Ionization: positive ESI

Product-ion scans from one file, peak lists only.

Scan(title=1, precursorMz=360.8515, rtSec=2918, ions=[(358.870, 100), (360.852, 97)])
